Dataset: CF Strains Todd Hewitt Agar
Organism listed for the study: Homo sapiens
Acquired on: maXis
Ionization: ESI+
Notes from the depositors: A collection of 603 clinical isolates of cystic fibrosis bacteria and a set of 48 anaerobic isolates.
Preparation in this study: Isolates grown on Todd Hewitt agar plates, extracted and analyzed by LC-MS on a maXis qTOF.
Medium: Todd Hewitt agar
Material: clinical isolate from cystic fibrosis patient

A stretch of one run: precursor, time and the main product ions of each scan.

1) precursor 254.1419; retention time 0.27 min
98.053 30
99.061 4
122.087 9
125.062 38
126.065 4
140.059 12
150.079 4
154.061 8
167.105 46
168.109 6
194.114 6
195.098 100
196.098 10
220.093 4

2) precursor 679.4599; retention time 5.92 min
209.113 14
244.127 17
276.982 15
339.061 15
390.266 13
468.255 14
490.183 15
526.467 17
561.506 17
573.101 16
620.990 13
625.775 17
653.003 14
679.457 100

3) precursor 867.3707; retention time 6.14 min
131.006 2
206.074 2
409.007 2
437.193 7
438.191 4
449.073 2
453.005 2
453.097 2
453.168 100
454.171 33
455.171 12
456.168 3
566.539 2
774.520 2

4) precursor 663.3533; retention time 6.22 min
75.057 6
110.075 7
114.105 6
115.928 6
196.928 7
212.072 6
244.126 7
251.045 6
299.258 7
319.060 6
325.196 6
365.111 6
437.196 21
663.352 100

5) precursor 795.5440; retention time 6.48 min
113.101 14
150.971 10
169.021 9
342.967 11
423.183 11
426.034 14
427.677 13
593.506 11
601.426 12
608.859 13
614.124 10
691.784 10
757.022 10
795.542 100

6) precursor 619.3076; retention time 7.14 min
86.096 15
190.968 13
303.184 12
321.236 12
331.938 12
371.164 11
372.172 12
374.099 11
460.151 15
467.012 14
540.022 14
559.495 15
615.399 13
619.309 100

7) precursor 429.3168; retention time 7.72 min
109.068 13
132.104 15
142.086 11
154.944 11
185.043 12
230.132 14
231.120 13
243.007 11
301.118 17
326.345 12
327.272 11
328.738 12
339.101 16
429.323 100

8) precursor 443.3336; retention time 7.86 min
84.078 7
95.089 7
149.028 7
158.931 11
202.101 7
206.145 7
237.001 8
295.170 7
303.008 8
335.028 8
367.337 7
407.444 8
441.313 9
443.334 100

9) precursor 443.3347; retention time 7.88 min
150.130 7
181.113 7
199.897 8
217.040 11
217.858 6
226.145 9
287.154 7
288.997 8
294.996 6
299.265 6
317.054 7
322.111 7
357.148 6
443.332 100

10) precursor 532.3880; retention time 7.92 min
108.088 49
131.001 50
176.060 46
182.953 49
197.158 46
206.948 46
262.126 59
264.161 51
269.151 61
424.238 47
438.278 46
467.168 45
530.329 53
532.389 100

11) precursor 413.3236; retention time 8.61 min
83.089 10
95.094 17
135.006 15
153.057 12
170.996 12
184.135 13
237.176 14
247.208 11
267.094 11
310.967 11
327.068 16
369.122 13
411.318 12
413.324 100

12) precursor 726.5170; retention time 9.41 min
117.092 24
157.103 13
175.140 18
186.124 19
215.144 16
215.170 11
313.200 21
551.509 14
552.513 16
685.436 100
685.514 13
686.439 66
687.447 13
687.490 11

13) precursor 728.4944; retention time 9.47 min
157.102 13
175.135 14
186.133 16
215.143 15
231.159 14
233.170 16
273.191 13
586.475 13
591.518 14
621.427 12
685.436 100
686.437 66
687.435 36
728.496 40

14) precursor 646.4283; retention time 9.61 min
124.122 14
179.128 16
207.081 14
234.144 18
262.146 18
280.158 24
280.190 15
294.115 14
459.264 20
534.302 16
586.400 15
589.373 22
644.426 15
646.427 100

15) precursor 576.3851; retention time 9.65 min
132.102 10
282.280 9
373.155 12
397.141 12
406.253 10
430.274 10
519.471 10
537.310 39
570.159 10
573.380 12
573.429 14
574.362 15
574.468 15
576.381 100

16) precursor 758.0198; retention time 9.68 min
101.099 27
117.090 42
164.837 27
186.125 39
195.002 94
200.130 26
214.139 24
234.179 29
245.159 29
273.180 31
317.886 32
568.414 27
755.554 33
758.016 100

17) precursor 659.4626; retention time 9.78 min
235.188 12
334.135 16
381.273 18
417.270 26
446.302 12
465.338 18
487.314 17
547.342 26
577.458 22
578.364 12
599.441 49
600.441 19
607.388 13
659.465 100

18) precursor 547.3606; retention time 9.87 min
157.083 100
176.089 9
189.012 9
208.168 11
301.136 14
302.143 10
303.160 9
346.122 13
405.336 11
413.266 72
414.267 42
475.285 9
506.137 9
545.370 10

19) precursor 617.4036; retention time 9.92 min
118.087 15
153.057 14
153.158 14
157.124 21
213.046 13
235.157 14
239.121 15
293.700 14
489.316 15
517.321 15
615.437 18
615.587 19
615.677 15
617.405 100

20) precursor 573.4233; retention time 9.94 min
135.006 18
183.088 18
193.120 16
202.127 16
247.111 20
248.087 16
288.119 16
331.232 31
367.212 16
461.297 38
465.237 18
512.365 18
571.426 16
573.423 100

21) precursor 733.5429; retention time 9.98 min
109.105 15
111.082 15
118.089 14
145.099 15
173.113 18
203.128 22
226.947 19
251.134 16
306.207 14
423.334 14
425.107 14
563.507 20
564.503 21
733.542 100

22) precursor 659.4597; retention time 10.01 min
87.046 13
157.121 26
269.149 17
291.130 13
353.199 25
417.275 19
443.319 12
463.271 16
479.838 12
487.312 31
599.441 45
600.447 24
620.382 12
659.459 100

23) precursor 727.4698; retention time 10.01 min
117.097 15
133.086 15
176.068 19
200.123 36
229.136 17
261.176 22
551.498 20
556.290 17
620.620 15
662.523 15
686.440 26
698.982 16
725.499 16
727.473 100

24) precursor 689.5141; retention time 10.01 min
86.099 11
95.087 10
117.091 10
255.148 10
265.129 10
292.975 11
610.461 13
633.458 12
646.993 11
686.438 12
686.473 21
687.481 10
687.513 12
689.517 100

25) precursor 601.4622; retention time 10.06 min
146.915 7
175.033 6
225.090 6
261.254 6
331.330 6
358.147 7
444.223 8
473.314 6
510.748 6
520.122 8
598.376 6
599.291 6
599.372 8
601.463 100

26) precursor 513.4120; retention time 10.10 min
101.057 3
176.062 3
181.081 3
193.081 4
221.136 3
227.205 4
243.001 4
322.204 3
363.795 4
387.186 4
396.096 3
469.293 4
511.429 3
513.413 100

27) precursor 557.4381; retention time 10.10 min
62.963 6
90.046 6
102.051 6
115.052 8
132.992 7
142.166 6
184.883 6
187.142 6
207.105 8
311.293 6
321.145 6
353.686 6
385.135 8
557.439 100

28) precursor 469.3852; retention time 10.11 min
121.102 6
171.941 5
182.991 7
220.861 4
237.994 5
242.289 7
277.141 5
287.997 5
293.352 5
422.296 5
427.323 5
466.399 5
467.538 8
469.387 100

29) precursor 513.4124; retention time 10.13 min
122.082 4
176.884 3
238.212 4
255.144 3
267.191 3
273.795 3
282.344 5
285.244 3
327.773 4
404.285 3
425.220 3
457.274 3
511.398 3
513.414 100

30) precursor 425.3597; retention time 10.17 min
89.059 6
97.090 4
137.097 5
138.051 5
143.071 4
162.903 6
185.890 5
192.008 5
199.130 5
215.024 5
293.073 5
356.364 6
423.234 5
425.360 100

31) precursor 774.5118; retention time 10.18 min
117.094 12
157.117 14
214.130 14
255.097 13
295.115 13
307.126 12
410.274 14
482.313 14
482.948 12
564.483 12
570.782 14
715.534 14
772.499 20
774.511 100

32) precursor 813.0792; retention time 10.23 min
117.091 57
157.105 50
157.125 38
175.133 57
186.123 61
215.145 95
233.173 100
244.166 67
273.185 40
330.210 39
349.263 53
505.339 44
505.874 41
524.954 39

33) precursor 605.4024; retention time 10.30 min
109.105 22
145.106 21
161.061 22
197.076 25
227.087 21
314.101 24
378.187 21
467.206 23
490.311 42
496.278 38
545.385 35
602.436 48
603.431 55
605.403 100

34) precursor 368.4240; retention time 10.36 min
88.080 12
104.967 13
113.094 11
123.116 13
134.021 12
184.171 23
184.895 12
284.296 15
285.140 12
285.299 12
302.088 12
324.324 32
366.325 11
368.428 100

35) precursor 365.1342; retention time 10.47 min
87.042 53
107.067 89
119.054 60
121.028 47
140.974 52
183.182 42
184.901 100
207.131 32
219.113 73
305.140 37
324.316 45
349.319 43
351.192 33

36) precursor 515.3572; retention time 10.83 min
134.019 9
134.107 10
135.004 12
213.012 9
226.950 10
282.284 11
322.979 10
333.829 9
347.251 11
371.165 9
469.414 9
474.995 9
513.411 10
515.350 100

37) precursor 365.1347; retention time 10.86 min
128.066 73
161.016 94
175.030 74
176.063 94
184.886 80
215.135 85
254.158 70
257.962 100
284.288 92
305.105 61
307.101 59
350.373 65
363.158 80
363.214 83

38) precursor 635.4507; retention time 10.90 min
109.100 12
118.089 12
127.115 11
162.014 13
254.095 12
254.993 11
396.886 12
467.217 11
471.338 15
521.319 18
523.323 14
632.529 11
633.436 46
635.451 100

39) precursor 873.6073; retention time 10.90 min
90.888 17
101.094 16
157.118 15
186.124 31
215.144 21
244.166 29
245.175 18
264.185 14
341.237 13
344.077 16
345.233 14
871.122 14
871.621 23
873.611 100

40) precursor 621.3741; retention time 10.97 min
176.070 16
190.973 12
220.955 12
275.240 11
285.814 13
305.118 14
313.178 36
354.825 14
553.384 52
554.392 17
560.515 13
618.443 12
619.367 100
619.439 22

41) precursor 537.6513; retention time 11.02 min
95.104 10
107.903 11
109.125 10
133.024 10
152.189 9
154.805 9
175.073 12
184.938 10
245.166 9
253.016 10
256.319 10
282.341 100
283.343 11
299.368 21

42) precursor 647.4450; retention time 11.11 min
108.024 21
166.085 21
175.030 25
183.068 20
213.078 45
365.191 23
406.217 31
425.223 19
536.332 31
537.347 40
587.429 24
644.486 19
645.495 21
647.441 100

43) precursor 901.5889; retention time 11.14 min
117.087 14
132.104 20
157.102 22
172.103 15
186.121 16
226.953 13
313.186 13
319.206 16
421.785 14
485.306 12
534.329 15
661.387 12
664.853 15
901.591 100

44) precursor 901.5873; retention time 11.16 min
87.059 13
138.905 11
175.131 23
203.131 12
215.144 11
258.161 10
273.187 13
443.170 15
499.914 11
537.961 11
636.503 12
644.917 11
861.042 11
901.585 100

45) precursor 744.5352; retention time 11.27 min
107.962 5
157.102 7
190.924 7
221.224 6
269.100 15
278.987 6
290.135 6
632.412 10
633.409 7
684.435 6
684.514 15
685.521 8
742.532 8
744.533 100

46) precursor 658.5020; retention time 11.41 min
131.033 8
226.952 8
271.076 10
316.224 8
382.682 8
434.244 8
544.360 16
545.368 8
546.377 14
547.382 16
589.482 9
605.525 9
656.486 41
658.505 100

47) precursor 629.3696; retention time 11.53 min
158.965 10
177.069 10
217.104 10
229.053 9
265.189 9
285.042 9
319.219 11
359.789 11
397.223 12
524.315 9
551.338 11
585.381 12
588.815 11
629.368 100

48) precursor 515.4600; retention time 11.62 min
101.079 15
175.073 37
176.103 32
182.927 19
243.995 16
250.076 17
271.909 20
283.323 22
312.113 16
469.431 21
470.418 16
471.371 16
513.402 23
515.466 100

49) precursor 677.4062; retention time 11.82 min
135.003 10
176.069 12
186.122 15
216.922 11
247.204 14
336.929 11
425.120 10
432.022 11
480.367 11
607.444 12
631.399 15
632.395 12
650.589 11
677.404 100

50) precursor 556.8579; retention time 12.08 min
114.096 60
116.077 73
148.035 57
159.114 67
162.051 62
190.002 75
216.921 58
218.924 83
220.961 66
239.145 100
298.028 55
327.207 61
356.063 56
553.834 57

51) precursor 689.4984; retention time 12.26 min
162.055 25
192.922 14
196.104 16
216.920 27
226.947 20
242.933 15
299.025 15
369.143 14
462.301 14
527.008 18
577.364 32
687.441 31
687.491 22
689.497 100

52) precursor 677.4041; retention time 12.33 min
158.966 14
225.144 14
233.172 15
235.104 13
242.922 14
274.871 14
354.960 15
387.177 13
539.441 13
657.443 15
675.504 22
675.580 17
675.647 14
677.405 100

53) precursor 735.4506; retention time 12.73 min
224.025 14
226.950 68
243.941 16
300.133 14
324.897 14
330.034 15
341.710 13
351.018 14
362.920 14
421.223 14
472.957 14
603.008 15
630.979 14
735.455 100

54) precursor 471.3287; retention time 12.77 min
80.945 13
173.116 14
176.065 14
177.064 12
189.113 13
313.102 16
379.189 12
389.242 15
395.214 13
427.285 11
468.161 11
469.377 11
469.417 11
471.327 100

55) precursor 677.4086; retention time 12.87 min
162.049 23
232.164 14
292.230 13
382.756 14
489.291 16
525.885 13
537.400 17
538.401 35
539.402 14
542.341 15
552.317 13
607.442 13
675.457 17
677.413 100

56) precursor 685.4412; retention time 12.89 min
176.067 16
187.132 16
226.948 15
347.094 13
354.230 19
366.270 14
397.172 16
545.473 13
553.441 14
555.060 13
664.462 13
666.190 13
683.454 29
685.441 100

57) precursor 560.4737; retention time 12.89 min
82.947 66
158.960 50
175.034 62
176.064 100
231.055 51
254.984 49
282.072 48
340.980 48
408.949 73
479.218 51
515.315 98
557.448 72
558.435 48
558.494 54

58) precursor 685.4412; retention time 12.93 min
177.132 2
210.050 3
221.150 2
226.955 3
230.804 2
312.039 4
433.045 2
497.157 2
497.292 3
609.412 3
682.358 2
682.711 3
683.438 3
685.441 100

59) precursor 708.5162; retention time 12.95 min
90.981 13
317.927 12
343.135 12
352.896 13
495.266 22
496.264 20
551.327 52
552.330 18
553.339 13
607.392 43
608.398 39
663.460 100
664.455 43
706.435 13

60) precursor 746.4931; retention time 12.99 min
83.062 14
200.953 17
439.202 13
495.264 44
496.272 20
537.388 17
551.331 50
552.330 26
607.391 65
608.401 18
663.458 100
664.461 32
665.451 15
686.441 14

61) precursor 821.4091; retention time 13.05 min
155.137 10
156.135 11
157.177 11
158.091 10
207.114 11
226.952 10
487.818 12
540.383 10
684.364 10
685.326 12
685.435 100
685.503 11
686.437 63
687.439 36

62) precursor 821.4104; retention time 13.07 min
87.042 8
107.972 7
156.138 12
157.090 8
158.090 7
158.148 7
160.084 8
195.150 7
219.121 7
432.789 7
485.988 8
685.434 100
686.437 34
687.440 14

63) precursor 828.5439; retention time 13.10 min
124.087 20
148.089 20
165.111 19
166.099 100
167.100 35
177.104 13
226.951 15
269.333 14
366.975 13
373.985 12
591.507 12
607.398 15
663.448 14
686.430 14

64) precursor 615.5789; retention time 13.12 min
80.949 13
208.940 13
218.925 17
226.950 34
252.882 13
271.150 12
274.885 18
287.967 15
409.067 13
510.997 17
515.361 13
518.240 13
573.382 12
615.580 100

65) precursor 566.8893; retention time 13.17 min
90.980 13
158.967 91
159.984 11
162.060 12
219.181 12
226.951 100
268.265 10
282.278 10
295.868 10
311.293 13
362.930 18
382.877 11
390.849 9
563.885 10
